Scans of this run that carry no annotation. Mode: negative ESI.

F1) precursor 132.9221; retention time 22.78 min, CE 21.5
tall (33-100%): 115.9193
medium (8-33%): 132.9220
short (0-8%): 100.9321	116.9193

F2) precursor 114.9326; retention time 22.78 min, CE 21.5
tall (33-100%): 68.9942	99.9243	114.9327
medium (8-33%): 70.0806
short (0-8%): 70.0762	72.0406	75.9705	97.9298

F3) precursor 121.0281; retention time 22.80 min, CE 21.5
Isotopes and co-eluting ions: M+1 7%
tall (33-100%): 121.0280
short (0-8%): 52.9307	58.9573	69.9767	71.0172	71.0214

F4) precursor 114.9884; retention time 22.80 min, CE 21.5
tall (33-100%): 68.9941	99.9242
medium (8-33%): 97.9298
short (0-8%): 56.9460	114.9882

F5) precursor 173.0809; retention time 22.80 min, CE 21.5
tall (33-100%): 70.0684	111.0800	173.0808
medium (8-33%): 70.0727	116.9271
short (0-8%): 108.1301

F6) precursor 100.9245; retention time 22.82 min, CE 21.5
tall (33-100%): 100.9245
short (0-8%): 96.1133

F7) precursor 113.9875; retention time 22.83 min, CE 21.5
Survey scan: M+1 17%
tall (33-100%): 68.9942	69.9975
medium (8-33%): 70.8892	97.9296	113.9875
short (0-8%): 57.0328	59.0487

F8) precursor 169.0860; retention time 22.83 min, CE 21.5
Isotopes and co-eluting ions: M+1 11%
tall (33-100%): 125.0956
medium (8-33%): 71.0487	169.0859
short (0-8%): 75.0596	133.1208

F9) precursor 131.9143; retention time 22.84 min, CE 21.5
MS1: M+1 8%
tall (33-100%): 115.9193
medium (8-33%): 99.9241
short (0-8%): 100.9320

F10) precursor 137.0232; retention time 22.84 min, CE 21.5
tall (33-100%): 93.0331	93.0448	137.0232
medium (8-33%): 66.0045	88.9988	105.1349

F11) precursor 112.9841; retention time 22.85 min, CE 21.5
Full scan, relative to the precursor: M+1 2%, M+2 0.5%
tall (33-100%): 68.9942
medium (8-33%): 112.9841

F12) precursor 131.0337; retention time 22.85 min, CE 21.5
tall (33-100%): 69.9915	87.0437	99.9242	113.9248
medium (8-33%): 85.0642	131.0331

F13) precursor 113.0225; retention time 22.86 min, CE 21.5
tall (33-100%): 68.9942

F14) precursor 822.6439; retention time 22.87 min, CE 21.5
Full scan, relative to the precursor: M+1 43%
tall (33-100%): 112.9841
medium (8-33%): 68.9943
short (0-8%): 158.9735

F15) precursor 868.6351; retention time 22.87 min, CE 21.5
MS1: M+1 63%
tall (33-100%): 115.9193	158.9743
medium (8-33%): 100.9321
short (0-8%): 100.9066	856.2758

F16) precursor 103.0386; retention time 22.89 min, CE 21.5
tall (33-100%): 57.0331
medium (8-33%): 59.0486	88.0112	97.9900	103.0385

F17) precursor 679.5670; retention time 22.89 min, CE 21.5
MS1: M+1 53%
tall (33-100%): 679.5661
short (0-8%): 67.0307	192.8408	214.2653	268.7822	363.1156	512.5585	635.5754

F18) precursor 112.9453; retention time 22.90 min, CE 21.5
tall (33-100%): 68.9942

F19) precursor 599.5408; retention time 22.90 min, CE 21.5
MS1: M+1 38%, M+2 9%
tall (33-100%): 599.5411
short (0-8%): 75.0024	365.0189	555.5498

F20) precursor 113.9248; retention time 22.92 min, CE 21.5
tall (33-100%): 68.9942	69.9976	113.9248
medium (8-33%): 97.9300
short (0-8%): 57.0330	59.0486

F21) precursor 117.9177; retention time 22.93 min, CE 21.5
tall (33-100%): 99.9242	117.9177
medium (8-33%): 100.9244
short (0-8%): 101.9225

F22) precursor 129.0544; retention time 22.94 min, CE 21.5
tall (33-100%): 71.1961	71.1999	83.5907	85.0276	88.3946	88.5712	97.2666	111.9103
medium (8-33%): 50.4499	53.2693	63.0717

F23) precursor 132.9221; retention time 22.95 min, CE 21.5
tall (33-100%): 115.9193
medium (8-33%): 132.9221
short (0-8%): 100.9321	116.9195

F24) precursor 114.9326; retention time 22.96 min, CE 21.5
tall (33-100%): 68.9942	99.9243	114.9326
medium (8-33%): 70.0798	97.9297
short (0-8%): 70.0758	86.0651	104.0163

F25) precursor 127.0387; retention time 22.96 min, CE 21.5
tall (33-100%): 71.1933	71.1982	83.0489
medium (8-33%): 80.2289	81.6619	92.2499

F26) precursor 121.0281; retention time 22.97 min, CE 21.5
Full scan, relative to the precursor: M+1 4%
tall (33-100%): 121.0281
short (0-8%): 50.0049	53.0031

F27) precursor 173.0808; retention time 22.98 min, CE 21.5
tall (33-100%): 111.0803	173.0809
medium (8-33%): 59.0121	116.9267
short (0-8%): 62.0176	129.8781	138.8289

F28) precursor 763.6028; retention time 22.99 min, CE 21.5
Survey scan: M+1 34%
tall (33-100%): 763.6039
short (0-8%): 149.9965	150.9672	397.9561	546.7487

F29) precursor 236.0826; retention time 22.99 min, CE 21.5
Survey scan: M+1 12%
tall (33-100%): 176.0245	178.0400	203.9406	204.9398
medium (8-33%): 54.0130	103.9189	174.0091

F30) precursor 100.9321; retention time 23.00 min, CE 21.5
tall (33-100%): 100.9321
medium (8-33%): 99.9243	100.9245	100.9441

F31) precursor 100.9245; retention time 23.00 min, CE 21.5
tall (33-100%): 99.9243	100.9245	100.9321
medium (8-33%): 100.9442
short (0-8%): 101.0241	101.1322

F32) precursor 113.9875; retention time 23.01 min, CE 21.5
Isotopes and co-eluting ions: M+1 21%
tall (33-100%): 68.9942	69.9976
medium (8-33%): 70.8885	113.9875
short (0-8%): 54.9729	55.9125	97.9299

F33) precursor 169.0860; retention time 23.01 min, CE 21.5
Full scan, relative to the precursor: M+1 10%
tall (33-100%): 125.0958
medium (8-33%): 71.0489	169.0858
short (0-8%): 60.0317	68.0117

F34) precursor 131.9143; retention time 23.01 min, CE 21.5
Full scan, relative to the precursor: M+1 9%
tall (33-100%): 115.9193
short (0-8%): 74.9155	91.9808	99.9244	100.9323	102.0966

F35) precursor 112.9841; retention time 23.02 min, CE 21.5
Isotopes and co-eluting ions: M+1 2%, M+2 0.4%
tall (33-100%): 68.9942
medium (8-33%): 112.9841

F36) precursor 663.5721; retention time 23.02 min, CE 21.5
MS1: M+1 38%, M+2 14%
tall (33-100%): 663.5711
short (0-8%): 131.1342	155.8358	543.1149	619.5826	645.4096	654.6775

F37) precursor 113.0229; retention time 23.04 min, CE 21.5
tall (33-100%): 68.9942

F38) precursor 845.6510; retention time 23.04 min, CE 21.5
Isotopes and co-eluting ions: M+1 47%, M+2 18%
tall (33-100%): 70.6245
medium (8-33%): 61.1704	66.5447	77.5946	77.9797	151.3735	204.6023	460.4560

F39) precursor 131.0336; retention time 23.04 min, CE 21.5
tall (33-100%): 87.0437	113.9249	131.0338
medium (8-33%): 55.0812	83.9091	87.8799

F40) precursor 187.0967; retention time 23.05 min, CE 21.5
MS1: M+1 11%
tall (33-100%): 70.0717	125.0957	187.0968
medium (8-33%): 70.0676
short (0-8%): 126.0994	158.8917	159.8923

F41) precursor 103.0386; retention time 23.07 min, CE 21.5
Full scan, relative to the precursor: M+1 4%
tall (33-100%): 57.0331	71.1357
medium (8-33%): 57.4159	59.0486	71.2714	72.1307	73.4760	74.3985	103.0385

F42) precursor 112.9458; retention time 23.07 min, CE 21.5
tall (33-100%): 68.9942

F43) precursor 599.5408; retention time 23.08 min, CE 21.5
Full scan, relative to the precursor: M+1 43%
tall (33-100%): 599.5406
medium (8-33%): 68.9955	68.9997
short (0-8%): 87.0672	117.0505	364.3415	476.0284	553.3769	555.5516

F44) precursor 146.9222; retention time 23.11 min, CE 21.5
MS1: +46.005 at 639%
tall (33-100%): 65.1384	71.1966	71.2006	90.9319	91.9299	96.5092	99.3970	108.7093	133.5551
medium (8-33%): 50.2141	74.1894	79.9136	115.2133

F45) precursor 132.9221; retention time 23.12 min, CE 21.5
tall (33-100%): 115.9193
medium (8-33%): 70.5930	70.5971	132.9223
short (0-8%): 51.8694

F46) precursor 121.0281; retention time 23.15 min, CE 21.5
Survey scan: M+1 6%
tall (33-100%): 121.0281
medium (8-33%): 71.1970
short (0-8%): 54.4165	71.2012	92.1434

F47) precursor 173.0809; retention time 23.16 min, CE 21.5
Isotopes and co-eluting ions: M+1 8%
tall (33-100%): 111.0801	173.0809
medium (8-33%): 59.0122	145.0869	169.9381

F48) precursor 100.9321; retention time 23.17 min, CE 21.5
tall (33-100%): 100.9246	100.9322
medium (8-33%): 99.9244	100.9453	101.0231

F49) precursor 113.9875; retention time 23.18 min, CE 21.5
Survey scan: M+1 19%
tall (33-100%): 68.9942	69.9976
medium (8-33%): 113.9872
short (0-8%): 59.0487	107.0291	110.0436

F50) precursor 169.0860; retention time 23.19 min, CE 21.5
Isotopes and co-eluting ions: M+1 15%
tall (33-100%): 125.0957	169.0862
medium (8-33%): 70.8841	70.8885
short (0-8%): 71.0486	125.0591	129.9949

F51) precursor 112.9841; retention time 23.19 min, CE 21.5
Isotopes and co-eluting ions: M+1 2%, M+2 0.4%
tall (33-100%): 68.9942
medium (8-33%): 112.9841

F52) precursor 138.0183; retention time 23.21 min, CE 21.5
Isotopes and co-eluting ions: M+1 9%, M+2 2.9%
tall (33-100%): 70.9290	138.0184
medium (8-33%): 108.0198
short (0-8%): 118.8561

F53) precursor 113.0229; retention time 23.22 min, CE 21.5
tall (33-100%): 68.9942

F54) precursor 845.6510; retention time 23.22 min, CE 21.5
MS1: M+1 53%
tall (33-100%): 78.0596	252.7708	269.2472	327.2885	381.2325	671.3932

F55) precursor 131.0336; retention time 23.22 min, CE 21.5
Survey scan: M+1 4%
tall (33-100%): 85.0645	87.0437	113.9250	131.0336
medium (8-33%): 85.9554	93.9005

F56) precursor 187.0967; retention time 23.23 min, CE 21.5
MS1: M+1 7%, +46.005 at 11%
tall (33-100%): 125.0958	187.0968
short (0-8%): 113.9028	129.1644	137.9840	143.8979	158.8915

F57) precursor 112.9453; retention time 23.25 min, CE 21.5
tall (33-100%): 68.9942

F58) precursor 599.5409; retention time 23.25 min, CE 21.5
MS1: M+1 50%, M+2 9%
tall (33-100%): 68.9972	599.5405
short (0-8%): 307.1281	555.5495

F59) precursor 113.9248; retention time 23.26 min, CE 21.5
tall (33-100%): 68.9942	69.9975	113.9249
short (0-8%): 97.9299

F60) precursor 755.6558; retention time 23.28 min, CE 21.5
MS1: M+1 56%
tall (33-100%): 755.6556
short (0-8%): 69.0419	83.9597	83.9643

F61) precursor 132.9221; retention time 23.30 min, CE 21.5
tall (33-100%): 115.9193
medium (8-33%): 132.9221
short (0-8%): 100.9319	116.9194

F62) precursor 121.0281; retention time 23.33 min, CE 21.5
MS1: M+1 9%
tall (33-100%): 121.0280
medium (8-33%): 70.6252
short (0-8%): 58.0169	94.0282

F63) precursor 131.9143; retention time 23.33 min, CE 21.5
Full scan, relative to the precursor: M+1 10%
tall (33-100%): 115.9193
medium (8-33%): 99.9242
short (0-8%): 100.9319

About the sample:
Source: Solanum lycopersicum
Acquired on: Thermo Q Exactive Plus Orbitrap
Strain: Moneymaker
Material: roots
Treatment: hypoxia (48 h waterlogging)
Method: C30 reversed phase, negative mode
Extract: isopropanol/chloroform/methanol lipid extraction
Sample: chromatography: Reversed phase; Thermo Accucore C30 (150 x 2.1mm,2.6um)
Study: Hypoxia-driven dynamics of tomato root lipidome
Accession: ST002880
